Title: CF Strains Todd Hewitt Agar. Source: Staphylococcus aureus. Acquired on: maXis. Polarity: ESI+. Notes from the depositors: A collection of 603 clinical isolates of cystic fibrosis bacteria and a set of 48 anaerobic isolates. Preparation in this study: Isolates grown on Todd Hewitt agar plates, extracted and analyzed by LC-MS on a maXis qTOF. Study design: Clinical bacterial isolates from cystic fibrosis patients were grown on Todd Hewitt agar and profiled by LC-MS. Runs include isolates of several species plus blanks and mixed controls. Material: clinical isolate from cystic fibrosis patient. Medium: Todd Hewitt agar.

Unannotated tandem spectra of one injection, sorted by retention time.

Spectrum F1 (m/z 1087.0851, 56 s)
productMz: [120.085,166.085,238.100,509.217,621.216,648.318,752.135,855.266,922.004,922.118,923.008,924.001]
RelativeIntensity: [0.141,0.091,0.065,0.056,0.048,0.055,0.055,0.056,1.000,0.076,0.311,0.056]

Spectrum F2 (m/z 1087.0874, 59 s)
productMz: [120.075,166.087,205.080,227.239,242.120,340.204,465.172,593.233,845.313,922.011,923.007,924.009]
RelativeIntensity: [0.050,0.147,0.059,0.061,0.056,0.071,0.051,0.059,0.065,1.000,0.290,0.065]

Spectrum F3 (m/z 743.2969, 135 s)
productMz: [108.057,126.054,138.057,168.063,169.066,170.054,171.069,187.123,188.068,205.112,222.093,228.085,229.105,230.101,302.129,313.161,318.117,319.121,320.130,320.909,336.129,337.127,432.113,463.555,486.109,510.582,521.200,540.194]
RelativeIntensity: [0.066,0.194,0.064,0.164,0.049,0.082,0.061,0.076,0.060,0.073,0.054,0.181,0.119,0.061,0.049,0.066,1.000,0.109,0.051,0.054,0.062,0.058,0.065,0.056,0.072,0.054,0.096,0.052]

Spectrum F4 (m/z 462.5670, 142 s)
productMz: [60.080,69.903,84.083,115.046,127.047,132.102,141.109,158.136,183.070,183.145,188.073,199.111,200.134,201.092,201.117,215.139,234.103,243.133,245.070,247.108,259.092,268.052,274.139,276.118,301.156,331.150,408.008,432.733]
RelativeIntensity: [0.545,0.461,0.455,0.902,0.720,0.469,0.441,0.441,0.434,0.434,1.000,0.469,0.461,0.741,0.776,0.734,0.482,0.469,0.979,0.602,0.657,0.476,0.727,0.510,0.441,0.552,0.469,0.531]

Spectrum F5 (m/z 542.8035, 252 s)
productMz: [116.067,120.080,136.075,148.065,169.131,173.093,187.107,195.115,197.128,212.103,215.135,229.155,230.108,263.138,279.165,296.194,298.177,358.183,360.192,361.193,381.179,399.235,425.293,474.235,497.302,527.265,530.305,541.274]
RelativeIntensity: [0.312,0.217,0.229,0.200,0.255,0.174,0.270,0.310,0.303,0.407,0.292,0.708,0.250,0.618,0.202,0.231,0.246,0.239,1.000,0.306,0.167,0.176,0.191,0.191,0.297,0.246,0.178,0.182]

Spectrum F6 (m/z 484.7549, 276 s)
productMz: [86.089,120.071,126.042,132.090,171.134,197.114,198.112,199.090,199.130,200.092,217.115,236.121,279.146,280.148,296.173,297.161,298.152,299.151,342.149,369.217,370.221,376.192,395.233,397.213,398.210,468.279,473.236,478.266]
RelativeIntensity: [0.221,0.279,0.208,0.724,0.177,0.476,0.202,0.170,0.221,0.182,0.289,0.192,0.202,0.207,0.377,0.864,0.734,0.187,0.393,0.185,0.178,0.279,0.471,1.000,0.463,0.367,0.456,0.448]

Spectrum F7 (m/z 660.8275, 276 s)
productMz: [101.062,118.075,169.123,199.087,205.078,227.085,229.095,229.137,230.093,245.092,246.093,247.116,261.101,263.119,326.139,344.153,345.157,395.237,417.131,472.192,473.238,492.276,555.279,583.275,583.374,584.282,610.300,659.282]
RelativeIntensity: [0.146,0.228,0.175,0.324,0.178,0.508,0.197,0.297,0.421,0.343,0.217,0.157,0.229,0.162,0.142,1.000,0.284,0.177,0.144,0.198,0.239,0.146,0.166,0.534,0.157,0.198,0.138,0.166]

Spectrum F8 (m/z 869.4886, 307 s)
productMz: [81.000,229.291,242.158,245.118,260.272,309.168,341.181,377.068,395.264,421.175,448.048,450.235,473.276,473.816,474.281,475.287,487.176,496.316,573.330,661.843,671.817,686.041,738.449,763.937,764.327,811.733,848.455,867.534]
RelativeIntensity: [0.091,0.126,0.085,0.083,0.086,0.086,0.083,0.094,0.094,0.102,0.107,0.088,1.000,0.116,0.383,0.183,0.100,0.091,0.086,0.120,0.085,0.121,0.085,0.091,0.086,0.088,0.123,0.096]

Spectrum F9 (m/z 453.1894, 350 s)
productMz: [84.079,88.040,92.051,123.042,130.994,133.061,142.077,150.962,157.031,169.091,181.098,231.031,252.155,297.936,305.960,307.994,315.887,319.164,352.159,359.030,366.915,383.021,394.213,395.240,411.158,432.820,435.194,453.188]
RelativeIntensity: [0.093,0.110,0.150,0.132,0.132,0.117,0.093,0.102,0.093,0.093,0.124,0.157,0.097,0.119,0.139,0.106,0.110,0.141,0.124,0.099,0.117,0.097,0.117,0.095,0.113,0.135,0.097,1.000]

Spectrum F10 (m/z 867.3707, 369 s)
productMz: [437.193,453.167,454.169,455.165]
RelativeIntensity: [0.060,1.000,0.316,0.128]

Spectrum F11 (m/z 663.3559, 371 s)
productMz: [99.126,135.084,149.046,165.021,199.903,207.101,207.209,238.947,261.900,323.142,340.927,341.169,357.126,360.926,361.210,379.008,415.214,433.213,437.191,438.199,443.275,457.029,472.980,553.001,569.204,574.119,627.910,663.353]
RelativeIntensity: [0.085,0.185,0.106,0.096,0.077,0.074,0.083,0.086,0.076,0.100,0.088,0.082,0.082,0.082,0.105,0.090,0.080,0.079,0.600,0.086,0.083,0.090,0.080,0.082,0.090,0.076,0.109,1.000]

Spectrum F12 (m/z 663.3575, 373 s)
productMz: [95.098,134.994,135.080,153.860,168.990,197.829,200.075,207.235,208.967,209.117,262.254,279.345,355.097,365.100,374.255,387.288,418.230,433.987,437.193,438.191,478.830,500.307,551.988,559.989,573.953,607.427,655.307,663.356]
RelativeIntensity: [0.101,0.093,0.099,0.120,0.143,0.108,0.124,0.108,0.099,0.101,0.101,0.105,0.135,0.120,0.133,0.120,0.103,0.124,0.422,0.192,0.095,0.112,0.099,0.105,0.101,0.146,0.129,1.000]

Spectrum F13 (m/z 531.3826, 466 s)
productMz: [97.100,112.084,152.029,217.082,224.931,230.982,282.179,296.965,315.982,318.996,325.918,326.916,341.044,356.213,385.182,403.266,419.267,431.720,437.185,441.189,459.314,472.128,488.580,489.265,492.247,512.857,529.833,531.387]
RelativeIntensity: [0.098,0.098,0.074,0.159,0.064,0.090,0.078,0.082,0.110,0.070,0.074,0.072,0.090,0.078,0.088,0.112,0.106,0.100,0.098,0.074,0.116,0.050,0.064,0.050,0.058,0.068,0.120,1.000]

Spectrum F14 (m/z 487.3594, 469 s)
productMz: [128.073,164.932,167.004,175.031,195.132,201.156,209.998,230.080,233.014,272.051,289.872,299.165,328.252,345.054,368.982,376.288,386.034,402.218,412.946,416.131,427.292,428.793,453.289,465.329,482.457,485.128,485.400,487.361]
RelativeIntensity: [0.078,0.057,0.114,0.071,0.119,0.068,0.083,0.068,0.094,0.047,0.117,0.084,0.067,0.088,0.070,0.058,0.047,0.055,0.081,0.073,0.057,0.110,0.076,0.060,0.057,0.071,0.070,1.000]

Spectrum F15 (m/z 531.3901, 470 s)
productMz: [134.999,140.065,169.016,176.072,210.047,231.082,244.993,261.000,274.104,284.184,298.990,303.067,305.998,331.074,391.258,398.185,404.014,415.276,415.653,430.293,436.904,448.229,448.936,459.328,465.419,477.340,529.358,531.387]
RelativeIntensity: [0.085,0.097,0.083,0.076,0.067,0.070,0.065,0.124,0.077,0.072,0.094,0.119,0.101,0.088,0.103,0.092,0.067,0.113,0.065,0.067,0.128,0.077,0.061,0.103,0.063,0.063,0.065,1.000]

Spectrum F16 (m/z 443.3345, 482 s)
productMz: [66.984,76.885,84.080,139.083,162.047,177.052,184.992,213.016,242.288,322.314,349.214,357.142,357.247,365.896,368.051,370.228,371.139,424.199,439.826,443.333]
RelativeIntensity: [0.070,0.114,0.087,0.099,0.096,0.107,0.123,0.063,0.087,0.096,0.076,0.098,0.072,0.118,0.101,0.083,0.081,0.088,0.052,1.000]

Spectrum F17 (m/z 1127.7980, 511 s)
productMz: [352.700,355.937,359.660,413.253,419.443,463.094,463.273,464.699,465.072,465.355,466.360,467.359,630.394,681.420,792.619]
RelativeIntensity: [0.047,0.045,0.046,0.049,0.042,0.042,0.045,0.040,0.054,1.000,0.399,0.065,0.043,0.118,0.044]

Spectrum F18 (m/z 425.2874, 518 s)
productMz: [84.080,95.081,96.090,109.102,129.105,135.004,137.128,151.038,155.069,163.036,177.065,186.119,199.137,229.062,243.238,266.080,282.180,284.090,290.116,299.255,300.260,301.108,301.142,324.330,327.289,358.134,376.790,425.286]
RelativeIntensity: [0.143,0.132,0.104,0.150,0.139,0.082,0.180,0.135,0.108,0.126,0.150,0.087,0.108,0.113,0.145,0.119,0.074,0.178,0.076,0.121,0.147,0.115,0.076,0.082,0.210,0.095,0.098,1.000]

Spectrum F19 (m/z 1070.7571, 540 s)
productMz: [180.099,202.931,220.168,221.174,236.162,237.157,250.181,251.178,266.170,294.170,310.144,362.299,363.323,405.343,406.327,406.364,408.309,409.317,411.315,418.426,625.295,678.937,684.985,685.439,686.441,686.594,687.438,706.451]
RelativeIntensity: [0.112,0.110,0.202,0.288,0.103,0.101,0.343,0.120,0.362,0.130,0.122,0.295,0.105,0.240,0.130,0.133,0.345,0.164,0.114,0.118,0.118,0.103,0.124,1.000,0.550,0.147,0.135,0.099]

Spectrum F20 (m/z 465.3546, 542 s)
productMz: [84.079,109.061,139.079,157.861,221.135,230.925,278.140,283.310,289.000,293.815,296.845,297.946,311.079,311.303,313.278,321.230,352.203,353.225,399.182,400.259,407.065,408.309,445.375,449.231,457.043,457.893,463.187,465.357]
RelativeIntensity: [0.133,0.104,0.116,0.085,0.178,0.102,0.107,0.116,0.111,0.130,0.114,0.140,0.135,0.107,0.088,0.109,0.088,0.213,0.088,0.135,0.092,0.104,0.111,0.083,0.182,0.130,0.126,1.000]

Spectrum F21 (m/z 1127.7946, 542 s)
productMz: [148.038,150.113,182.116,201.021,267.109,284.915,341.812,358.149,373.898,377.446,378.293,412.828,441.687,455.272,461.371,464.382,465.354,466.359,467.291,467.360,469.076,481.776,498.864,551.498,563.515,665.155,752.490,958.967]
RelativeIntensity: [0.069,0.052,0.062,0.059,0.050,0.052,0.057,0.041,0.046,0.057,0.050,0.055,0.059,0.068,0.048,0.054,1.000,0.211,0.055,0.114,0.041,0.047,0.040,0.066,0.043,0.040,0.045,0.048]

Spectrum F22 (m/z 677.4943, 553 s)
productMz: [108.084,145.083,175.139,233.175,265.251,293.199,302.707,321.227,365.333,387.778,416.963,441.741,460.368,495.277,509.339,534.976,549.693,551.329,551.400,551.442,607.391,608.392,610.744,663.455,663.552,664.456,664.542,665.469]
RelativeIntensity: [0.097,0.099,0.086,0.093,0.099,0.136,0.099,0.086,0.086,0.088,0.097,0.092,0.106,0.113,0.092,0.093,0.120,0.164,0.099,0.101,0.623,0.213,0.088,1.000,0.095,0.319,0.088,0.120]

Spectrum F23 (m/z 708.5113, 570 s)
productMz: [241.141,244.841,284.809,286.814,301.135,418.861,439.209,495.267,496.270,537.482,538.481,538.628,542.649,551.329,552.330,552.392,561.939,598.412,607.390,607.530,608.392,609.330,609.405,649.432,663.455,664.454,665.465,708.501]
RelativeIntensity: [0.074,0.076,0.067,0.084,0.074,0.066,0.072,0.493,0.126,0.105,0.137,0.066,0.068,1.000,0.288,0.100,0.074,0.066,0.933,0.085,0.400,0.076,0.151,0.068,0.485,0.241,0.140,0.080]

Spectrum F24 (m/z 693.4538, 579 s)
productMz: [92.064,97.102,139.081,147.111,171.106,180.027,181.042,184.080,194.998,211.090,242.275,269.130,329.247,386.980,438.210,465.200,491.207,505.348,506.348,523.469,524.465,605.455,647.433,690.447,691.448,691.498,691.592,693.459]
RelativeIntensity: [0.118,0.124,0.108,0.118,0.110,0.140,0.114,0.110,0.134,0.146,0.175,0.122,0.130,0.130,0.154,0.112,0.120,0.175,0.142,0.309,0.110,0.138,0.110,0.130,0.376,0.120,0.110,1.000]

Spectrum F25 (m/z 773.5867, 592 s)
productMz: [157.098,166.091,175.135,186.124,194.999,204.131,215.136,219.173,220.184,222.107,233.168,247.120,247.164,254.109,280.266,309.279,387.242,395.295,413.272,462.033,487.329,560.959,571.479,629.396,644.351,687.165,694.532,773.587]
RelativeIntensity: [0.229,0.158,0.326,0.223,0.316,0.181,0.177,0.203,0.213,0.258,0.226,0.206,0.190,0.181,0.165,0.165,0.177,0.216,0.235,0.194,0.287,0.184,0.219,0.174,0.161,0.223,0.210,1.000]

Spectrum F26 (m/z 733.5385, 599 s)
productMz: [87.041,97.102,109.103,123.134,131.037,175.029,177.109,181.089,195.000,204.133,208.907,291.821,293.150,355.021,393.730,404.744,448.290,449.706,491.338,537.486,537.513,546.630,563.465,566.475,570.490,686.350,731.478,733.545]
RelativeIntensity: [0.105,0.157,0.113,0.105,0.105,0.117,0.123,0.109,1.000,0.127,0.141,0.119,0.107,0.113,0.159,0.129,0.119,0.109,0.117,0.155,0.211,0.107,0.161,0.133,0.133,0.113,0.117,0.304]

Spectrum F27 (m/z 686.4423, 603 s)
productMz: [108.084,117.091,123.118,148.995,175.132,195.004,203.067,252.909,261.162,283.045,284.810,291.206,294.217,300.256,304.865,358.024,408.879,443.405,445.286,496.455,505.290,517.514,529.769,578.376,667.525,683.445,684.551,686.437]
RelativeIntensity: [0.184,0.166,0.190,0.150,0.153,0.181,0.153,0.166,0.193,0.184,0.153,0.233,0.156,0.218,0.156,0.166,0.153,0.166,0.153,0.166,0.196,0.172,0.202,0.153,0.163,0.337,0.178,1.000]

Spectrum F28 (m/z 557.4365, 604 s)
productMz: [87.042,90.976,125.085,150.096,157.098,160.001,162.848,211.201,218.920,226.949,238.951,285.806,295.149,303.818,304.834,308.814,317.178,318.312,320.885,351.215,376.913,459.298,462.819,515.310,518.419,527.407,555.365,557.437]
RelativeIntensity: [0.065,0.106,0.084,0.073,0.106,0.069,0.095,0.095,0.069,0.080,0.134,0.071,0.063,0.085,0.076,0.085,0.069,0.085,0.076,0.080,0.085,0.073,0.065,0.117,0.073,0.085,0.117,1.000]

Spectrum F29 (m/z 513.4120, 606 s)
productMz: [134.102,135.114,148.079,169.950,175.034,184.885,187.145,198.111,233.157,242.857,255.118,256.261,268.817,274.268,283.259,285.267,291.791,345.179,351.058,370.288,383.331,396.180,437.298,440.288,469.306,479.944,511.305,513.412]
RelativeIntensity: [0.048,0.068,0.048,0.049,0.051,0.056,0.051,0.048,0.051,0.070,0.049,0.071,0.056,0.053,0.055,0.055,0.051,0.063,0.057,0.054,0.052,0.061,0.056,0.052,0.057,0.060,0.063,1.000]

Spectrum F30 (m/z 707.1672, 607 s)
productMz: [101.057,117.093,151.155,159.142,175.147,176.137,224.062,233.251,244.088,266.232,268.889,269.832,285.005,299.055,302.059,352.796,355.069,358.067,360.032,495.228,505.085,537.487,607.393,611.515,663.447,685.440,703.589,707.172]
RelativeIntensity: [0.117,0.121,0.125,0.115,0.201,0.165,0.141,0.134,0.132,0.125,0.167,0.175,0.199,0.123,0.121,0.128,0.139,0.151,0.115,0.119,0.115,0.182,0.188,0.128,0.214,0.167,0.119,1.000]

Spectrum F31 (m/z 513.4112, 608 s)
productMz: [79.051,81.881,134.107,170.895,176.061,184.885,190.075,195.096,213.004,248.049,281.126,284.010,288.159,307.102,324.219,341.956,343.141,358.988,371.176,387.199,411.412,430.215,445.241,466.316,505.407,511.257,511.354,513.409]
RelativeIntensity: [0.083,0.102,0.091,0.126,0.081,0.094,0.084,0.081,0.083,0.083,0.073,0.092,0.097,0.078,0.078,0.083,0.107,0.100,0.089,0.109,0.110,0.075,0.073,0.104,0.086,0.104,0.089,1.000]

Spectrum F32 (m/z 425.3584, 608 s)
productMz: [160.034,165.973,216.062,227.125,266.074,281.142,284.801,294.228,295.197,299.251,337.201,343.369,346.252,361.165,369.139,373.340,382.266,383.273,385.237,410.409,420.367,423.319,423.401,425.360]
RelativeIntensity: [0.069,0.051,0.063,0.046,0.063,0.060,0.053,0.080,0.033,0.054,0.078,0.040,0.041,0.061,0.075,0.039,0.039,0.082,0.060,0.046,0.038,0.069,0.056,1.000]

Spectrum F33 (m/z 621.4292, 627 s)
productMz: [86.102,107.968,117.091,184.892,190.894,227.926,282.143,298.031,305.007,322.249,333.284,346.666,346.951,355.366,357.140,363.010,371.158,462.746,477.317,564.759,576.870,582.466,618.419,618.653,619.360,619.437,619.578,621.428]
RelativeIntensity: [0.146,0.117,0.198,0.134,0.119,0.196,0.124,0.134,0.117,0.129,0.122,0.138,0.117,0.138,0.126,0.119,0.115,0.122,0.115,0.117,0.124,0.122,0.129,0.119,1.000,0.191,0.150,0.821]

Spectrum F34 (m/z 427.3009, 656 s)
productMz: [90.976,97.064,135.004,149.060,163.015,175.947,177.099,180.979,184.885,185.888,193.043,204.059,226.948,231.759,232.083,244.075,265.172,282.209,317.155,318.811,349.164,369.232,370.253,371.183,383.350,385.177,403.194,427.301]
RelativeIntensity: [0.149,0.165,0.122,0.192,0.073,0.140,0.168,0.085,0.281,0.174,0.146,0.223,0.122,0.076,0.131,0.085,0.128,0.207,0.122,0.076,0.088,0.113,0.146,0.189,0.098,0.088,0.159,1.000]

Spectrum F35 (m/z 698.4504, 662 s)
productMz: [87.975,157.116,158.972,177.065,195.109,200.123,203.124,216.137,226.949,229.137,294.954,342.860,395.235,479.452,504.455,523.459,528.969,538.991,563.008,565.463,571.266,623.392,624.400,650.398,670.522,679.448,695.487,698.445]
RelativeIntensity: [0.394,0.472,0.423,0.387,0.394,0.873,0.958,0.416,0.726,0.401,0.803,0.451,0.416,0.416,0.401,0.394,0.444,0.423,0.437,0.423,0.458,0.683,0.605,0.416,0.408,0.683,0.768,1.000]

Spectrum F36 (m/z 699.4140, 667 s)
productMz: [70.079,115.077,145.085,161.014,174.955,179.107,183.196,203.125,269.864,298.028,331.204,337.960,339.153,353.936,362.922,367.337,383.098,400.855,416.264,462.840,496.313,567.323,589.302,597.390,613.555,638.002,645.366,699.415]
RelativeIntensity: [0.162,0.193,0.128,0.132,0.110,0.130,0.132,0.167,0.123,0.125,0.132,0.151,0.165,0.145,0.139,0.123,0.113,0.125,0.113,0.125,0.143,0.125,0.195,0.113,0.121,0.119,0.182,1.000]

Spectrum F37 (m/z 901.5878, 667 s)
productMz: [87.042,145.056,181.944,203.123,226.953,258.172,261.167,291.219,294.101,316.699,362.923,398.828,429.196,430.911,430.940,431.018,432.729,502.755,504.754,538.498,553.375,575.849,663.755,663.970,766.096,846.660,900.062,901.587]
RelativeIntensity: [0.099,0.097,0.101,0.096,0.164,0.129,0.103,0.109,0.121,0.107,0.127,0.107,0.115,0.109,0.107,0.123,0.119,0.094,0.097,0.142,0.109,0.103,0.113,0.096,0.119,0.099,0.138,1.000]

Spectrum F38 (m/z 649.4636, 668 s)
productMz: [111.068,158.960,176.035,176.068,179.102,191.030,194.125,195.054,213.076,213.081,230.080,304.009,344.214,378.233,499.436,535.330,537.331,538.329,577.478,588.493,589.433,591.448,609.418,646.427,647.340,647.443,647.498,649.462]
RelativeIntensity: [0.126,0.150,0.139,0.216,0.119,0.128,0.128,0.135,0.230,0.155,0.135,0.121,0.124,0.148,0.124,0.190,0.247,0.161,0.150,0.146,0.219,0.137,0.159,0.141,0.130,0.437,0.157,1.000]

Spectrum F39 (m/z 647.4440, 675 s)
productMz: [159.037,192.922,208.961,216.921,226.946,231.086,240.141,243.948,246.070,249.130,316.972,317.195,384.897,385.178,399.284,422.448,423.257,513.924,532.334,534.813,577.486,578.428,589.433,617.447,629.185,634.307,643.391,647.439]
RelativeIntensity: [0.164,0.125,0.110,0.164,0.213,0.158,0.121,0.140,0.143,0.121,0.114,0.134,0.110,0.116,0.107,0.107,0.110,0.110,0.118,0.118,0.164,0.112,0.114,0.110,0.114,0.127,0.123,1.000]

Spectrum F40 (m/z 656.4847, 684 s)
productMz: [134.999,162.077,186.121,207.126,216.928,226.949,226.969,230.740,233.910,236.135,264.113,312.033,320.859,322.122,341.929,385.194,391.273,432.233,434.245,450.879,464.710,544.363,545.357,553.328,603.693,607.392,652.596,656.485]
RelativeIntensity: [0.239,0.218,0.247,0.222,0.284,0.213,0.213,0.201,0.218,0.222,0.280,0.243,0.251,0.230,0.272,0.243,0.213,0.427,0.222,0.226,0.230,0.393,0.515,0.239,0.255,0.205,0.226,1.000]

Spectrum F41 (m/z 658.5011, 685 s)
productMz: [136.062,156.033,158.961,162.045,197.092,216.922,225.077,226.946,226.963,276.872,294.228,316.230,335.240,423.119,434.259,435.256,486.365,491.003,491.234,493.811,506.396,544.360,545.368,546.378,557.049,636.499,656.485,658.501]
RelativeIntensity: [0.093,0.071,0.074,0.060,0.087,0.115,0.126,0.066,0.160,0.060,0.067,0.061,0.062,0.072,0.086,0.092,0.061,0.078,0.070,0.061,0.062,0.108,0.065,0.091,0.072,0.064,0.194,1.000]

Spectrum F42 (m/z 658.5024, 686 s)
productMz: [90.978,115.071,158.965,176.066,179.072,180.144,218.923,222.014,226.961,272.179,283.270,302.104,314.299,319.292,342.144,385.227,434.231,434.259,434.299,496.815,544.358,546.376,547.374,601.456,602.452,642.769,656.480,658.501]
RelativeIntensity: [0.082,0.089,0.092,0.112,0.093,0.087,0.092,0.089,0.098,0.114,0.085,0.098,0.084,0.089,0.084,0.093,0.084,0.108,0.089,0.084,0.084,0.293,0.096,0.138,0.084,0.109,0.220,1.000]

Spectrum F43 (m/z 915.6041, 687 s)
productMz: [87.044,175.140,215.169,216.963,233.185,266.996,269.095,299.254,300.260,301.267,327.284,343.222,352.902,372.240,394.241,460.876,530.911,533.130,534.352,551.499,558.425,606.934,701.414,710.775,911.607,912.027,912.615,915.602]
RelativeIntensity: [0.086,0.091,0.120,0.082,0.100,0.081,0.079,0.097,0.077,0.091,0.091,0.088,0.122,0.081,0.106,0.093,0.089,0.086,0.102,0.081,0.100,0.086,0.081,0.084,0.106,0.102,0.093,1.000]

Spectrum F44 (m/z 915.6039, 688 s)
productMz: [176.130,200.121,200.954,247.114,255.939,269.927,284.812,289.961,302.199,305.196,306.142,316.970,327.288,370.860,438.972,508.950,509.035,562.987,575.337,579.852,611.026,624.808,650.270,742.026,911.576,911.601,912.559,915.605]
RelativeIntensity: [0.080,0.126,0.098,0.121,0.113,0.134,0.100,0.095,0.093,0.095,0.085,0.115,0.156,0.083,0.093,0.083,0.128,0.093,0.095,0.087,0.106,0.095,0.111,0.091,0.102,0.082,0.087,1.000]

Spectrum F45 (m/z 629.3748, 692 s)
productMz: [90.978,98.919,176.083,187.037,226.949,244.052,249.140,254.976,255.236,261.004,283.260,288.940,309.081,324.897,345.237,375.138,388.245,464.263,490.892,515.352,548.995,552.336,553.348,562.327,578.144,587.642,626.422,629.377]
RelativeIntensity: [0.045,0.050,0.039,0.049,0.064,0.039,0.044,0.041,0.040,0.042,0.048,0.040,0.049,0.044,0.050,0.040,0.050,0.044,0.042,0.048,0.042,0.055,0.056,0.042,0.054,0.050,0.054,1.000]

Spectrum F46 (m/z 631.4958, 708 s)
productMz: [157.078,162.052,170.119,176.060,184.884,226.949,228.960,245.996,317.738,327.996,376.081,377.304,418.250,457.323,473.733,474.315,475.319,476.355,530.375,531.381,531.457,586.437,586.551,587.438,603.910,628.788,629.187,629.761]
RelativeIntensity: [0.105,0.142,0.109,0.122,0.118,0.199,0.118,0.094,0.090,0.094,0.105,0.107,0.153,0.114,0.090,0.917,0.403,0.131,1.000,0.512,0.136,0.661,0.094,0.274,0.110,0.129,0.105,0.168]

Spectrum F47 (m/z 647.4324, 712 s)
productMz: [134.015,149.967,156.948,175.031,211.059,215.142,216.920,227.890,312.037,313.218,343.126,373.144,374.113,409.165,441.244,483.260,510.232,514.701,533.946,549.478,577.377,577.485,606.315,608.417,609.421,644.389,645.587,647.434]
RelativeIntensity: [0.125,0.102,0.171,0.120,0.159,0.159,0.108,0.102,0.129,0.102,0.106,0.140,0.112,0.104,0.120,0.150,0.106,0.125,0.110,0.123,0.106,0.118,0.114,1.000,0.334,0.106,0.106,0.203]

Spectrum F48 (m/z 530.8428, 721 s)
productMz: [90.981,103.037,134.020,155.091,158.966,175.026,176.070,219.050,226.950,252.882,299.180,324.933,326.953,329.089,333.812,392.932,392.971,394.885,403.257,404.427,465.358,486.409,486.966,488.366,528.417,528.493,528.806,530.843]
RelativeIntensity: [0.153,0.153,0.139,0.128,0.255,0.137,0.132,0.151,1.000,0.118,0.135,0.116,0.116,0.146,0.125,0.125,0.130,0.197,0.118,0.125,0.135,0.130,0.139,0.216,0.132,0.139,0.130,0.172]

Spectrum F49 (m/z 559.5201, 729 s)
productMz: [87.047,90.977,118.860,162.044,175.034,176.072,182.898,199.126,200.946,218.919,226.953,230.035,242.972,243.298,245.732,255.224,287.145,411.281,420.796,428.996,460.373,477.397,493.034,503.484,514.366,515.324,557.256,559.520]
RelativeIntensity: [0.125,0.145,0.113,0.151,0.101,0.101,0.125,0.091,0.139,0.123,0.239,0.129,0.117,0.105,0.135,0.097,0.115,0.105,0.095,0.097,0.091,0.099,0.093,0.105,0.105,0.153,0.095,1.000]

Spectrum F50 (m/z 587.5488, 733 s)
productMz: [107.970,117.093,120.988,124.986,175.035,175.956,176.064,184.901,193.044,200.864,216.925,218.932,256.906,268.955,315.012,317.940,321.071,326.142,335.219,352.305,361.211,380.924,401.028,459.321,460.352,574.469,585.529,587.553]
RelativeIntensity: [0.167,0.178,0.134,0.158,0.109,0.127,0.122,0.131,0.145,0.125,0.172,0.114,0.145,0.116,0.127,0.163,0.140,0.118,0.134,0.111,0.114,0.111,0.125,0.114,0.158,0.109,0.116,1.000]

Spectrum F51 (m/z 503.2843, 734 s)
productMz: [90.973,100.025,110.947,121.102,132.993,133.994,135.010,165.022,172.976,178.136,184.893,198.866,216.919,230.114,263.196,291.829,360.173,391.267,399.232,431.235,434.233,438.165,438.244,457.286,500.287,501.335,501.362,503.283]
RelativeIntensity: [0.105,0.138,0.121,0.172,0.175,0.105,0.233,0.149,0.133,0.142,0.145,0.138,0.126,0.147,0.145,0.128,0.128,0.112,0.172,0.121,0.124,0.117,0.110,0.189,0.149,0.133,0.214,1.000]
